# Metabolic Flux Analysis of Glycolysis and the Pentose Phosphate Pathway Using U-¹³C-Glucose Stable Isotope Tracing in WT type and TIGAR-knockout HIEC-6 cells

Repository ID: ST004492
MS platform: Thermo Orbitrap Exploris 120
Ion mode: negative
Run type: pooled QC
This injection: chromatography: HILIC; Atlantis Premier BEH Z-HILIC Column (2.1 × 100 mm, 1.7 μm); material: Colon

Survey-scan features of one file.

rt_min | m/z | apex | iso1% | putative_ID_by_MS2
3.38 | 283.0297 | 2.5e6 | - |
3.38 | 132.9002 | 2.3e6 | - |
3.38 | 94.9250 | 1.7e6 | - |
3.38 | 170.8290 | 1.6e6 | - |
3.38 | 268.0825 | 1.6e6 | 13 |
3.38 | 203.0868 | 3.6e6 | - |
3.38 | 120.0315 | 3.1e6 | - |
3.38 | 93.0206 | 1.7e6 | - |
3.42 | 215.0327 | 3.0e7 | 7 |
3.42 | 221.0528 | 1.5e6 | - |
3.43 | 120.0315 | 2.3e6 | - |
3.43 | 160.8420 | 1.2e6 | - |
3.43 | 128.0353 | 9.2e7 | 6 |
3.43 | 134.8946 | 1.9e7 | - |
3.43 | 136.8916 | 6.1e6 | - |
3.44 | 99.9257 | 4.0e6 | - |
3.45 | 89.0246 | 2.1e6 | - |
3.46 | 132.8678 | 1.4e6 | - |
3.47 | 99.9258 | 4.9e6 | - |
3.47 | 120.0316 | 2.8e6 | 5 |
3.47 | 134.8651 | 1.2e6 | - |
3.48 | 93.0206 | 1.8e6 | - |
3.48 | 128.0353 | 1.1e8 | 0 |
3.48 | 99.9258 | 4.4e6 | - |
3.49 | 129.0387 | 6.6e6 | 7 |
3.51 | 217.0829 | 5.7e6 | 9 |
3.51 | 116.9285 | 2.5e6 | - |
3.53 | 146.0458 | 1.6e6 | - |
3.54 | 164.8390 | 6.0e7 | - |
3.54 | 165.8373 | 5.7e7 | - |
3.54 | 163.8403 | 5.7e7 | - |
3.54 | 162.8425 | 4.6e7 | - |
3.54 | 167.8343 | 2.0e7 | - |
3.54 | 169.8314 | 2.7e6 | - |
3.54 | 108.9019 | 1.9e6 | - |
3.54 | 201.0709 | 1.6e6 | - |
3.54 | 170.8286 | 1.5e6 | - |
3.54 | 367.1050 | 1.5e6 | - |
3.54 | 283.0297 | 1.4e6 | - |
3.54 | 319.0064 | 1.4e6 | - |
3.54 | 166.8355 | 3.0e7 | - |
3.54 | 168.8320 | 9.0e6 | - |
3.54 | 202.0788 | 5.2e6 | 11 |
3.54 | 132.9002 | 4.1e6 | - |
3.54 | 203.0868 | 3.2e6 | - |
3.54 | 120.0316 | 2.7e6 | - |
3.54 | 194.9058 | 2.2e6 | - |
3.54 | 92.9280 | 1.9e6 | - |
3.54 | 93.0206 | 1.4e6 | - |
3.54 | 94.9250 | 1.3e6 | - |
3.56 | 134.8946 | 8.3e7 | 0 |
3.56 | 135.8948 | 1.0e7 | 8 |
3.56 | 108.9020 | 4.6e6 | - |
3.56 | 216.8537 | 3.2e6 | - |
3.56 | 258.7642 | 1.2e6 | - |
3.56 | 89.0244 | 4.3e6 | - |
3.56 | 110.8990 | 3.0e6 | - |
3.56 | 153.8685 | 1.5e6 | - |
3.56 | 155.8656 | 1.3e6 | - |
3.57 | 116.9285 | 5.1e6 | - |
3.58 | 158.9391 | 5.6e6 | - |
3.58 | 89.0244 | 1.1e7 | - |
3.58 | 71.0138 | 3.8e6 | - |
3.58 | 113.0244 | 3.3e6 | - |
3.58 | 85.0294 | 2.0e6 | - |
3.58 | 101.0244 | 1.8e6 | - |
3.58 | 119.0349 | 1.8e6 | - |
3.59 | 141.0169 | 1.4e6 | - |
3.60 | 132.9464 | 2.8e6 | 2 |
3.61 | 328.9004 | 1.8e6 | 7 |
3.61 | 426.8773 | 1.2e6 | 9 |
3.61 | 156.9908 | 2.8e7 | 4 |
3.61 | 352.9447 | 9.1e6 | 9 |
3.61 | 254.9678 | 4.3e6 | 6 |
3.61 | 548.8989 | 2.3e6 | 13 |
3.61 | 120.0316 | 2.1e6 | - |
3.62 | 450.9218 | 5.2e6 | 12 |
3.62 | 646.8758 | 2.2e6 | 16 |
3.64 | 120.0316 | 1.8e6 | - |
3.65 | 89.0244 | 9.0e6 | 4 |
3.65 | 71.0138 | 4.5e6 | 4 |
3.66 | 113.0244 | 4.3e6 | 5 | C5H5O3-
3.66 | 179.0561 | 2.9e6 | 6 |
3.66 | 85.0295 | 2.6e6 | 5 | C4H5O2-
3.66 | 101.0244 | 2.2e6 | 5 |
3.66 | 119.0350 | 1.8e6 | 4 |
3.66 | 161.0455 | 1.3e6 | 8 |
3.70 | 71.0138 | 3.7e6 | - |
3.70 | 120.0316 | 1.8e6 | - |
3.70 | 548.8988 | 1.4e6 | - |
3.73 | 141.0169 | 2.4e6 | 4 |
3.74 | 235.9735 | 5.3e6 | - |
3.74 | 236.9710 | 1.5e6 | 5 |
3.75 | 234.9757 | 3.7e6 | - |
3.76 | 212.0234 | 3.3e6 | 5 | C5H10NO6S-
3.82 | 141.0169 | 1.9e6 | - |
3.85 | 194.9058 | 1.8e6 | - |
3.86 | 116.9285 | 3.4e6 | - |
3.87 | 295.0500 | 1.2e6 | - |
3.88 | 134.8946 | 7.8e6 | - |
